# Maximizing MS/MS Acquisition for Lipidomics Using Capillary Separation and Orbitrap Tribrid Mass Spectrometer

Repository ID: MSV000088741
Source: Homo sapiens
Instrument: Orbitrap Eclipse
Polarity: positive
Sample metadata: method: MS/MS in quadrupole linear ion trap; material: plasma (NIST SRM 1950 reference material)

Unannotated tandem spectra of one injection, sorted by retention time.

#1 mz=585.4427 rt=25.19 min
big peaks, >30%: 473.346 / 529.396
mid-size peaks, 5-30%: 585.436 / 417.325 / 472.539 / 472.192
small peaks, <5%: 528.349

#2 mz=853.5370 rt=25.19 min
big peaks, >30%: 284.003 / 267.902 / 570.550
mid-size peaks, 5-30%: 184.053 / 86.001 / 322.036 / 478.242 / 81.024 / 511.389 / 102.097 / 95.121 / 670.658 / 372.144 / 476.410 / 104.113 / 571.369 / 469.381 / 464.266
small peaks, <5%: 262.889 / 492.433 / 528.391 / 493.060 / 548.255 / 518.181 / 108.962 / 597.547 / 616.975 / 807.288

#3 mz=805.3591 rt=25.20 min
big peaks, >30%: 622.605 / 184.018 / 328.355 / 86.044 / 522.037
mid-size peaks, 5-30%: 146.936 / 95.048 / 746.515 / 97.107 / 788.177 / 788.545 / 286.223 / 267.290 / 85.079 / 83.001 / 81.058 / 621.570 / 600.456 / 315.267 / 71.004 / 185.027 / 125.110 / 313.296 / 314.350 / 266.973 / 111.048
small peaks, <5%: 266.296 / 249.175

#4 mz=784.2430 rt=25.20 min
big peaks, >30%: 183.967
mid-size peaks, 5-30%: 496.430
small peaks, <5%: 528.405 / 601.592 / 478.393

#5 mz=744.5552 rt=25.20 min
big peaks, >30%: 183.985
mid-size peaks, 5-30%: 621.485 / 184.970 / 286.300 / 147.003

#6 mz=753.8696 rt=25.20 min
big peaks, >30%: 482.455 / 100.035 / 125.829 / 86.940 / 511.427 / 570.597 / 464.375 / 128.139
mid-size peaks, 5-30%: 97.977 / 105.122 / 107.053 / 105.962 / 85.986 / 529.498 / 185.977 / 101.870 / 452.364 / 89.863 / 405.331 / 120.888
small peaks, <5%: 123.987 / 143.826 / 91.966 / 104.005

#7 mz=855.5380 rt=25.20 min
big peaks, >30%: 511.455 / 464.339 / 242.054 / 538.198 / 482.187 / 282.036 / 285.979 / 86.118 / 184.002
mid-size peaks, 5-30%: 567.380 / 314.006 / 510.376 / 259.970 / 405.232 / 479.266 / 330.035 / 284.092 / 255.004 / 296.113 / 508.316 / 570.754 / 272.012 / 452.502 / 268.953 / 104.109 / 396.069 / 125.012 / 520.141

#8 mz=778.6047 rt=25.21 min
big peaks, >30%: 183.978 / 595.478 / 146.960 / 573.647 / 719.597 / 594.507
mid-size peaks, 5-30%: 778.597 / 86.104 / 593.556 / 572.524 / 148.932 / 571.582 / 87.045 / 70.945 / 147.949 / 185.029
small peaks, <5%: 124.959 / 592.478 / 95.128 / 718.567 / 637.543 / 776.762

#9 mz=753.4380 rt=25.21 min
big peaks, >30%: 183.823
mid-size peaks, 5-30%: 183.154 / 482.400 / 87.939 / 570.629 / 125.995 / 127.967 / 464.340 / 511.431
small peaks, <5%: 106.890

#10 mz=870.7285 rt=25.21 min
big peaks, >30%: 184.043
mid-size peaks, 5-30%: 300.982 / 264.062 / 86.120 / 104.123 / 687.406 / 94.944
small peaks, <5%: 765.713 / 571.884 / 687.089 / 492.210 / 430.975 / 198.060 / 135.085 / 628.471 / 343.175 / 688.690 / 548.268 / 551.302 / 99.035

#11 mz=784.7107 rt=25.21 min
big peaks, >30%: 183.792
mid-size peaks, 5-30%: 87.868 / 183.092 / 100.100 / 496.405 / 127.931 / 105.042 / 478.336 / 601.595
small peaks, <5%: 528.398 / 126.131 / 106.952 / 95.983

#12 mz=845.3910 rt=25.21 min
big peaks, >30%: 184.107
mid-size peaks, 5-30%: 185.034 / 264.140 / 86.122 / 265.236 / 572.533 / 646.670 / 185.810 / 548.911
small peaks, <5%: 276.065 / 291.026 / 165.067 / 573.474 / 283.724 / 522.217

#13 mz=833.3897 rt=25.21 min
big peaks, >30%: 184.009
mid-size peaks, 5-30%: 650.613 / 185.032 / 86.045 / 146.912 / 355.087 / 355.983 / 774.634
small peaks, <5%: 124.982 / 628.527 / 299.963 / 649.674 / 420.046

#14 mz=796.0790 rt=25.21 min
big peaks, >30%: 183.967 / 86.086 / 511.427 / 528.369 / 464.194 / 478.393
mid-size peaks, 5-30%: 570.649 / 482.246 / 452.401 / 601.634 / 185.008 / 363.821 / 502.602 / 529.210 / 496.242 / 419.241 / 567.168 / 495.801 / 504.410 / 510.547 / 236.964 / 70.953 / 570.322 / 469.210 / 125.016 / 636.784
small peaks, <5%: 479.029 / 767.612

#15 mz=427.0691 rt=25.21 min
big peaks, >30%: 203.053 / 139.132
mid-size peaks, 5-30%: 185.087 / 71.056 / 121.035 / 57.019
small peaks, <5%: 203.795

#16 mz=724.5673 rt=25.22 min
big peaks, >30%: 184.015 / 337.231 / 583.592 / 541.358
mid-size peaks, 5-30%: 186.023 / 335.125 / 68.985 / 363.159 / 83.039 / 184.928 / 578.553 / 123.052 / 567.376 / 89.057 / 269.031 / 78.997 / 151.123 / 388.339 / 284.244 / 162.951 / 696.492 / 453.466 / 385.263 / 187.801 / 167.123 / 150.098 / 671.410
small peaks, <5%: 427.973

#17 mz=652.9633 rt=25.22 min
big peaks, >30%: 553.041 / 525.839 / 510.890 / 552.610 / 384.680
mid-size peaks, 5-30%: 483.795 / 469.051 / 427.034 / 468.667 / 443.142 / 400.352 / 441.479 / 468.091 / 482.840 / 398.482 / 73.026 / 399.199 / 512.591 / 484.159 / 501.888 / 90.895 / 593.223 / 168.213 / 175.023 / 634.421 / 467.284 / 584.784 / 263.951

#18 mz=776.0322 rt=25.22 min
big peaks, >30%: 593.519 / 146.936 / 717.527 / 571.594 / 86.029
mid-size peaks, 5-30%: 592.572 / 570.577 / 87.024 / 184.186 / 148.011 / 96.076
small peaks, <5%: 571.999 / 475.283 / 718.197 / 474.281 / 82.949 / 572.723 / 71.034

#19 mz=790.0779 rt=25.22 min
big peaks, >30%: 183.994 / 163.014 / 732.626
mid-size peaks, 5-30%: 86.067 / 110.056 / 775.690 / 601.547 / 185.037 / 592.511 / 570.530 / 98.943 / 623.434 / 524.053 / 716.474 / 478.569 / 81.075 / 511.572 / 326.126 / 732.164 / 504.338 / 457.838 / 747.400 / 604.930 / 489.977 / 70.900 / 147.134 / 247.087 / 95.050

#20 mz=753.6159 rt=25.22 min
big peaks, >30%: 184.947
mid-size peaks, 5-30%: 184.050 / 186.137

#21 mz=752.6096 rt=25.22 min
big peaks, >30%: 183.880
mid-size peaks, 5-30%: 125.997 / 104.868
small peaks, <5%: 482.416

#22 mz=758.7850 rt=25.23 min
big peaks, >30%: 183.829
mid-size peaks, 5-30%: 125.940
small peaks, <5%: 496.421 / 185.951

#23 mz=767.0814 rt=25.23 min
big peaks, >30%: 183.999
mid-size peaks, 5-30%: 198.022 / 502.118 / 452.891 / 185.066 / 543.545 / 104.123 / 156.003 / 265.188 / 302.308 / 461.688 / 427.104 / 605.707 / 519.966 / 515.922 / 388.066 / 511.666
small peaks, <5%: 717.704 / 162.969 / 111.007 / 465.209 / 500.794 / 563.544 / 544.908 / 309.198

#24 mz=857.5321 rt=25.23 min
big peaks, >30%: 511.355 / 512.353 / 464.308 / 540.314 / 243.934 / 287.963 / 283.919 / 484.113 / 184.090 / 242.878 / 811.576
mid-size peaks, 5-30%: 452.265 / 510.077 / 569.224 / 287.025 / 104.129 / 465.291 / 511.919 / 331.880 / 261.975 / 482.679 / 483.310 / 313.819 / 674.452 / 162.939 / 313.160 / 315.946 / 288.359

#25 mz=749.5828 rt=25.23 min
big peaks, >30%: 184.043 / 289.318 / 625.583
mid-size peaks, 5-30%: 146.940 / 185.110 / 287.348 / 186.096 / 603.658 / 288.052 / 286.311 / 624.574
small peaks, <5%: 86.097 / 104.120

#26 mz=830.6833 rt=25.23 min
big peaks, >30%: 647.501 / 184.107
mid-size peaks, 5-30%: 147.012 / 771.459 / 86.071 / 625.827
small peaks, <5%: 625.487 / 648.193

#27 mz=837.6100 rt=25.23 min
big peaks, >30%: 184.048
mid-size peaks, 5-30%: 185.005 / 86.057 / 511.402 / 570.491 / 732.538 / 186.100 / 595.259 / 268.052 / 791.712 / 464.490 / 464.138 / 104.098
small peaks, <5%: 536.362 / 595.633 / 452.312 / 492.190 / 521.180 / 135.025 / 71.065 / 792.094 / 405.140 / 355.172

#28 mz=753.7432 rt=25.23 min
big peaks, >30%: 183.779
mid-size peaks, 5-30%: 183.037 / 87.909 / 99.965 / 483.358 / 127.968 / 571.606 / 482.403 / 185.944
small peaks, <5%: 126.063 / 512.467 / 106.938 / 465.374 / 104.993 / 95.938

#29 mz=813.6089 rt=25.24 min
big peaks, >30%: 184.083 / 185.071
mid-size peaks, 5-30%: 186.006 / 86.048
small peaks, <5%: 187.057 / 124.969

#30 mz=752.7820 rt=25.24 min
big peaks, >30%: 88.930 / 100.002 / 88.064 / 482.412 / 99.051 / 126.002
mid-size peaks, 5-30%: 126.884 / 128.099 / 464.407 / 511.444 / 107.046 / 124.944 / 105.053 / 106.025 / 185.879
small peaks, <5%: 119.944 / 101.990 / 91.948 / 89.946 / 144.038
